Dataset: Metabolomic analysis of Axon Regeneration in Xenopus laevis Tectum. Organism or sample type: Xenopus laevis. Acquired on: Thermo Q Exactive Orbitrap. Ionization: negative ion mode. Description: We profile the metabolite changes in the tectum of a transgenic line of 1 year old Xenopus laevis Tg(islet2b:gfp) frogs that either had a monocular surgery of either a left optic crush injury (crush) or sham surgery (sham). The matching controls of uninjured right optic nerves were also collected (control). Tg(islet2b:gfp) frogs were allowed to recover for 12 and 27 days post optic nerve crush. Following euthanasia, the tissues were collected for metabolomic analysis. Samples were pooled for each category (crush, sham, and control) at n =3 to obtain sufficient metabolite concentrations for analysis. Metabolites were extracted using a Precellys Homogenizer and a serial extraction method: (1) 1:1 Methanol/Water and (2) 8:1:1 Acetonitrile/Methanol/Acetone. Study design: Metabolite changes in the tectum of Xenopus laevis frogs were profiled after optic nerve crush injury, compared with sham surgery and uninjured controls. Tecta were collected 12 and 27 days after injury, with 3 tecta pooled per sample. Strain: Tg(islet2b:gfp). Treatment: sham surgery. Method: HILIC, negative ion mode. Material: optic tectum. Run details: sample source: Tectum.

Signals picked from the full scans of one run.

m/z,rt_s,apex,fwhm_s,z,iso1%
166.8342,835,6.8e3,7,-,-
199.0351,835,6.7e3,10,-,-
253.8270,835,6.6e3,10,-,-
236.0960,835,6.5e3,5,-,-
153.8678,835,6.5e3,8,-,-
383.1576,835,6.3e3,22,1,19
332.9223,835,6.2e3,6,-,-
445.6757,835,6.2e3,18,-,-
173.0844,835,5.7e3,8,-,-
311.1690,835,5.6e3,13,-,-
136.8907,835,5.4e3,12,-,-
258.8192,835,5.4e3,31,-,-
158.8459,835,5.1e3,8,-,-
339.2003,835,4.9e3,7,-,-
172.9406,835,4.9e3,10,-,-
384.9358,835,4.8e3,9,-,-
125.8981,835,4.6e3,6,-,-
344.9795,835,4.5e3,7,-,-
261.8135,835,4.5e3,7,-,-
217.8598,835,4.4e3,18,-,-
166.8358,835,4.4e3,9,-,-
163.8462,835,4.3e3,13,-,-
110.8979,835,4.2e3,37,-,-
161.8491,835,4.1e3,13,-,-
157.8622,835,4.0e3,9,-,-
211.9731,835,4.0e3,10,-,-
184.0191,835,3.9e3,20,-,-
471.7099,835,3.9e3,14,-,-
189.9311,835,3.9e3,13,-,-
144.0343,835,3.8e3,19,-,-
120.9268,835,3.5e3,6,-,-
162.9021,835,3.5e3,15,-,-
298.9434,835,3.3e3,13,-,-
225.8464,835,3.1e3,28,-,-
215.8683,835,3.0e3,10,-,-
127.8963,835,2.9e3,6,-,-
165.9850,835,2.9e3,20,-,-
230.0072,835,2.8e3,17,-,-
179.9021,835,2.7e3,19,-,-
162.8356,835,2.7e3,21,-,-
105.9593,835,2.5e3,5,-,-
265.1482,835,2.4e3,28,-,-
116.9714,835,2.4e3,13,-,-
145.9489,835,2.4e3,7,-,-
168.8314,835,2.3e3,8,-,-
789.5299,835,2.2e3,7,-,-
246.1249,835,2.1e3,30,-,-
186.9176,835,2.1e3,10,-,-
87.7250,835,1.9e3,14,-,-
260.8162,835,1.9e3,9,-,-
211.8306,835,1.8e3,16,-,-
135.8937,835,1.7e3,15,-,-
196.0376,835,1.5e3,19,-,-
338.6867,835,1.4e3,10,-,-
172.8313,835,1.3e3,6,-,-
94.9239,837,1.0e4,7,-,-
88.0028,837,2.7e3,10,-,-
89.0232,837,2.5e3,7,-,-
174.0451,837,2.4e3,15,-,-
497.7265,837,1.9e3,14,-,-
789.5534,837,1.7e3,27,-,-
126.9794,837,1.7e3,17,-,-
92.9268,838,1.7e4,12,-,-
107.9927,838,9.4e3,8,-,-
94.9894,838,9.1e3,5,-,-
183.8890,838,1.1e3,8,-,-
87.7284,839,1.6e3,57,-,-
134.8937,840,1.0e4,4,-,-
87.7261,841,1.4e3,30,-,-
134.8937,845,4.6e4,4,-,-
136.8621,845,4.5e4,4,-,-
198.8080,845,4.4e4,4,-,-
421.2272,845,3.8e4,4,-,-
259.8164,845,3.8e4,4,-,-
128.9586,845,3.8e4,4,-,-
119.0339,845,3.3e4,4,-,-
161.8414,845,3.0e4,4,-,-
159.8444,845,3.0e4,4,-,-
381.1605,845,2.9e4,4,-,-
148.0065,845,2.9e4,4,-,-
248.9606,845,2.7e4,4,-,-
127.0003,845,2.5e4,4,-,-
164.8357,845,2.4e4,4,-,-
140.9118,845,2.3e4,4,-,-
209.8334,845,2.3e4,4,-,-
123.9010,845,2.2e4,4,-,-
223.8493,845,2.1e4,6,-,-
144.9225,845,2.1e4,4,-,-
162.8416,845,2.0e4,4,-,-
116.9275,845,1.9e4,4,-,-
200.1189,845,1.9e4,4,-,-
136.8610,845,1.8e4,4,-,-
119.9459,845,1.8e4,4,-,-
203.7987,845,1.8e4,4,-,-
439.6846,845,1.7e4,4,-,-
167.9310,845,1.7e4,4,-,-
135.9700,845,1.7e4,4,-,-
186.1031,845,1.6e4,4,-,-
441.6817,845,1.6e4,4,-,-
214.1347,845,1.5e4,4,-,-
116.0028,845,1.5e4,5,-,-
129.9748,845,1.5e4,5,-,-
142.9089,845,1.4e4,4,-,-
190.8941,845,1.4e4,4,-,-
153.8678,845,1.3e4,4,-,-
316.9482,845,1.2e4,4,-,-
158.9902,845,1.2e4,7,-,-
166.9148,845,1.2e4,5,-,-
118.9297,845,1.1e4,7,-,-
137.0082,845,1.1e4,6,-,-
250.1117,845,1.1e4,4,-,-
170.9435,845,1.0e4,4,-,-
102.9557,845,9.4e3,4,-,-
108.9009,845,9.2e3,5,-,-
117.9999,845,9.1e3,6,-,-
199.0351,845,9.1e3,8,-,-
443.6788,845,8.7e3,4,-,-
146.9651,845,8.7e3,5,-,-
125.8992,845,8.6e3,6,-,-
163.8385,845,8.4e3,4,-,-
262.9764,845,8.2e3,6,-,-
173.0844,845,8.0e3,4,-,-
168.9119,845,8.0e3,7,-,-
196.9466,845,7.9e3,6,-,-
238.9317,845,7.9e3,5,-,-
325.1848,845,7.8e3,7,-,-
194.9882,845,7.8e3,5,-,-
383.1576,845,7.3e3,12,-,-
311.1691,845,7.2e3,9,-,-
138.8592,845,7.0e3,4,-,-
155.8648,845,7.0e3,5,-,-
110.8979,845,6.7e3,5,-,-
167.8360,845,6.5e3,4,-,-
258.8190,845,6.4e3,8,-,-
222.0801,845,6.3e3,4,-,-
150.8858,845,6.1e3,7,-,-
169.8330,845,5.9e3,7,-,-
121.9430,845,5.8e3,5,-,-
166.8345,845,5.7e3,4,-,-
152.8829,845,5.7e3,5,-,-
156.0559,845,5.2e3,9,-,-
150.9407,845,4.9e3,5,-,-
172.9407,845,4.2e3,6,-,-
160.8414,850,3.0e4,6,-,-
221.8522,850,2.1e4,6,-,-
219.8551,850,2.0e4,4,-,-
789.5363,850,1.4e3,17,-,-
993.4603,851,1.3e3,10,-,-
82.9707,853,3.4e4,9,-,-
128.9320,853,2.0e3,15,-,-
128.9586,856,4.5e4,4,-,-
180.9725,856,4.3e4,4,-,-
136.8621,856,3.8e4,4,-,-
259.8164,856,3.5e4,3,-,-
159.8444,856,3.1e4,4,-,-
421.2272,856,3.1e4,4,1,15
209.8335,856,3.1e4,4,-,-
119.0339,856,2.8e4,4,-,-
381.1605,856,2.8e4,4,-,-
161.8415,856,2.7e4,4,-,-
148.0065,856,2.7e4,4,-,-
188.8971,856,2.6e4,4,-,-
164.8354,856,2.5e4,4,-,-
248.9606,856,2.4e4,4,-,-
223.8493,856,2.3e4,5,-,-
123.9010,856,2.2e4,4,-,-
140.9119,856,2.1e4,4,-,-
164.8387,856,2.0e4,4,-,-
162.8417,856,2.0e4,4,-,-
144.9226,856,2.0e4,4,-,-
116.9275,856,2.0e4,3,-,-
116.0029,856,1.9e4,3,-,-
186.1032,856,1.9e4,4,-,-
92.9268,856,1.9e4,3,-,-
203.7987,856,1.9e4,4,-,-
119.9459,856,1.8e4,4,-,-
136.8610,856,1.8e4,5,-,-
190.8941,856,1.7e4,4,-,-
214.1347,856,1.6e4,4,-,-
167.9310,856,1.6e4,4,-,-
200.1189,856,1.5e4,4,-,-
129.9748,856,1.4e4,4,-,-
166.9149,856,1.4e4,3,-,-
439.6847,856,1.3e4,4,-,-
137.0082,856,1.2e4,6,-,-
167.8360,856,1.2e4,5,-,-
117.9999,856,1.2e4,5,-,-
170.9436,856,1.2e4,6,-,-
108.9009,856,1.2e4,6,-,-
153.8678,856,1.1e4,4,-,-
280.0703,856,1.1e4,5,-,-
441.6816,856,1.1e4,4,-,-
118.9297,856,1.1e4,3,-,-
168.9119,856,1.1e4,6,-,-
278.0734,856,1.1e4,6,-,-
94.9239,856,1.0e4,3,-,-
163.8385,856,1.0e4,4,-,-
125.8993,856,1.0e4,5,-,-
199.0351,856,1.0e4,6,-,-
316.9481,856,9.8e3,4,-,-
250.1118,856,9.8e3,4,-,-
236.0960,856,9.5e3,4,-,-
197.0380,856,9.2e3,6,-,-
177.8442,856,9.1e3,5,-,-
155.8734,856,9.0e3,5,-,-
146.9651,856,8.4e3,4,-,-
169.8329,856,8.4e3,4,-,-
443.6787,856,8.3e3,6,-,-
262.9764,856,8.3e3,5,-,-
194.9883,856,8.2e3,4,-,-
196.9465,856,8.1e3,6,-,-
173.0844,856,8.1e3,4,-,-
155.8649,856,8.0e3,5,-,-
383.1575,856,7.9e3,4,-,-
70.9448,856,7.9e3,5,-,-
179.8415,856,7.7e3,7,-,-
253.8270,856,7.7e3,5,-,-
222.0802,856,7.5e3,5,-,-
325.1847,856,7.3e3,5,-,-
231.9316,856,7.0e3,6,-,-
125.8981,856,6.9e3,6,-,-
138.8592,856,6.9e3,5,-,-
264.9347,856,6.8e3,5,-,-
162.9022,856,6.7e3,5,-,-
238.9316,856,6.7e3,6,-,-
163.9879,856,6.5e3,6,-,-
72.9418,856,6.3e3,6,-,-
256.8220,856,6.2e3,5,-,-
135.8938,856,6.2e3,4,-,-
256.9943,856,6.1e3,6,-,-
110.8979,856,6.1e3,4,-,-
94.9893,856,6.0e3,7,-,-
184.0191,856,5.9e3,8,-,-
152.8829,856,5.8e3,4,-,-
228.9940,856,5.6e3,7,-,-
150.8858,856,5.5e3,6,-,-
115.9196,856,5.5e3,7,-,-
211.9731,856,5.4e3,5,-,-
121.9430,856,5.3e3,6,-,-
213.9702,856,5.0e3,5,-,-
261.8134,856,4.8e3,6,-,-
240.0047,856,4.8e3,6,-,-
245.9475,856,4.6e3,6,-,-
332.9223,856,4.3e3,6,-,-
179.8918,856,4.2e3,5,-,-
157.8621,856,4.1e3,8,-,-
161.8491,856,3.9e3,6,-,-
182.9881,856,3.8e3,5,-,-
88.0028,856,3.7e3,6,-,-
126.9349,856,3.6e3,5,-,-
114.9888,856,3.6e3,6,-,-
115.0026,856,3.5e3,4,-,-
164.8992,856,3.5e3,6,-,-
209.0614,856,3.4e3,10,-,-
156.0560,856,3.4e3,5,-,-
192.8912,856,3.3e3,5,-,-
146.0314,856,3.3e3,5,-,-
469.7129,856,3.2e3,8,-,-
265.1483,856,3.2e3,5,-,-
192.0509,856,3.0e3,6,-,-
174.0452,856,2.6e3,8,-,-
145.9489,856,2.4e3,5,-,-
445.6756,856,2.3e3,12,-,-
105.9593,856,2.2e3,6,-,-
252.1088,856,2.2e3,7,-,-
171.8703,856,2.2e3,19,-,-
87.7270,856,2.1e3,32,-,-
192.0195,856,1.9e3,7,-,-
91.8757,856,1.4e3,29,-,-
87.7294,859,1.3e3,35,-,-
294.9825,860,1.2e3,26,-,-
92.9268,862,1.9e4,6,-,-
94.9239,862,1.4e4,4,-,-
107.9927,862,1.1e4,12,-,-
94.9893,862,8.8e3,6,-,-
81.9770,862,2.0e3,18,-,-
188.8970,864,1.9e4,4,-,-
164.8351,864,1.5e4,3,-,-
162.8417,864,1.5e4,6,-,-
127.0002,864,9.8e3,5,-,-
117.9999,864,9.3e3,6,-,-
280.0704,864,9.2e3,7,-,-
441.6818,864,8.7e3,5,-,-
250.1118,864,8.0e3,5,-,-
137.0082,864,7.7e3,7,-,-
163.8385,864,7.0e3,4,-,-
197.0381,864,6.8e3,6,-,-
70.9448,864,6.8e3,6,-,-
439.6848,864,6.2e3,6,-,-
199.0351,864,5.5e3,7,-,-
184.0191,864,5.2e3,5,-,-
262.9765,864,5.0e3,7,-,-
240.0048,864,4.6e3,5,-,-
231.9316,864,4.5e3,7,-,-
166.8358,864,4.3e3,6,-,-
179.8397,864,4.1e3,7,-,-
254.9973,864,4.0e3,7,-,-
150.8858,864,3.9e3,8,-,-
181.8368,864,3.8e3,7,-,-
261.8134,864,3.7e3,7,-,-
209.0614,864,3.4e3,4,-,-
311.1691,864,3.3e3,6,-,-
157.8622,864,2.8e3,7,-,-
130.9557,864,2.7e3,17,-,-
258.9914,864,2.6e3,5,-,-
270.0654,864,2.6e3,6,-,-
115.0026,864,2.2e3,6,-,-
228.9028,864,1.7e3,7,-,-
182.8790,864,1.6e3,7,-,-
174.9554,864,1.4e3,7,-,-
87.7295,864,1.4e3,29,-,-
205.8393,865,4.6e4,4,-,-
136.8621,865,3.6e4,3,-,-
180.9725,865,3.5e4,3,-,-
219.8552,865,3.5e4,5,-,-
221.8522,865,3.3e4,5,-,-
259.8164,865,3.1e4,3,-,-
381.1605,865,2.9e4,3,1,19
144.9226,865,2.6e4,3,-,-
128.9586,865,2.6e4,3,-,-
116.9275,865,2.3e4,5,-,-
148.0065,865,2.2e4,3,-,-
421.2273,865,2.2e4,4,1,24
286.0813,865,2.2e4,5,-,-
161.8415,865,2.1e4,5,-,-
159.8444,865,2.0e4,5,-,-
140.9119,865,1.9e4,4,-,-
136.8908,865,1.9e4,5,-,-
248.9606,865,1.8e4,4,-,-
209.8335,865,1.7e4,3,-,-
123.9010,865,1.6e4,3,-,-
182.0220,865,1.5e4,4,-,-
164.8357,865,1.5e4,4,-,-
142.9089,865,1.4e4,4,-,-
166.9149,865,1.4e4,3,-,-
119.0339,865,1.4e4,6,-,-
136.8610,865,1.4e4,3,-,-
164.8387,865,1.4e4,5,-,-
214.1347,865,1.4e4,4,-,-
119.9459,865,1.3e4,4,-,-
167.9310,865,1.3e4,5,-,-
129.9748,865,1.3e4,4,-,-
223.8493,865,1.2e4,5,-,-
116.0028,865,1.2e4,6,-,-
200.1189,865,1.2e4,4,-,-
153.8678,865,1.0e4,4,-,-
168.9119,865,9.8e3,3,-,-
125.8992,865,8.9e3,9,-,-
169.8329,865,8.5e3,4,-,-
115.9197,865,8.2e3,3,-,-
316.9482,865,7.7e3,8,-,-
135.8938,865,7.6e3,5,-,-
236.0960,865,7.5e3,4,-,-
167.8360,865,7.5e3,5,-,-
155.8733,865,7.2e3,3,-,-
238.9317,865,7.2e3,6,-,-
170.9436,865,7.2e3,6,-,-
146.9651,865,7.1e3,3,-,-
264.9347,865,6.9e3,6,-,-
155.8648,865,6.8e3,3,-,-
173.0845,865,6.7e3,3,-,-
138.8592,865,6.6e3,4,-,-
177.8442,865,6.6e3,7,-,-
108.9009,865,6.2e3,7,-,-
196.9466,865,6.2e3,7,-,-
222.0802,865,6.1e3,4,-,-
258.8192,865,6.0e3,7,-,-
211.9731,865,5.7e3,7,-,-
152.8829,865,5.5e3,6,-,-
256.8221,865,5.4e3,7,-,-
230.0073,865,5.0e3,9,-,-
179.8414,865,4.9e3,10,-,-
110.8979,865,4.7e3,7,-,-
256.9944,865,4.6e3,8,-,-
298.0967,865,4.4e3,9,-,-
150.9407,865,4.2e3,6,-,-
169.9281,865,4.0e3,6,-,-
325.1848,865,3.9e3,9,-,-
214.0485,865,3.7e3,7,-,-
121.9430,865,3.6e3,7,-,-
169.8628,865,3.6e3,8,-,-
145.9227,865,3.6e3,7,-,-
194.1030,865,2.9e3,8,-,-
179.9021,865,2.1e3,5,-,-
189.8609,865,1.4e3,17,-,-
255.8223,870,4.0e4,4,-,-
162.8353,870,1.2e3,17,-,-
789.5727,872,1.8e3,16,-,-
87.7306,873,1.7e3,15,-,-
257.8194,874,3.2e4,7,-,-
180.9725,874,1.8e4,5,-,-
136.8622,874,1.7e4,7,-,-
248.9607,874,1.2e4,6,-,-
259.8165,874,1.2e4,6,-,-
140.9119,874,1.0e4,5,-,-
123.9011,874,6.9e3,9,-,-
136.8610,874,5.8e3,6,-,-
129.9748,874,5.8e3,7,-,-
316.9482,874,5.1e3,7,-,-
155.8734,874,4.3e3,6,-,-
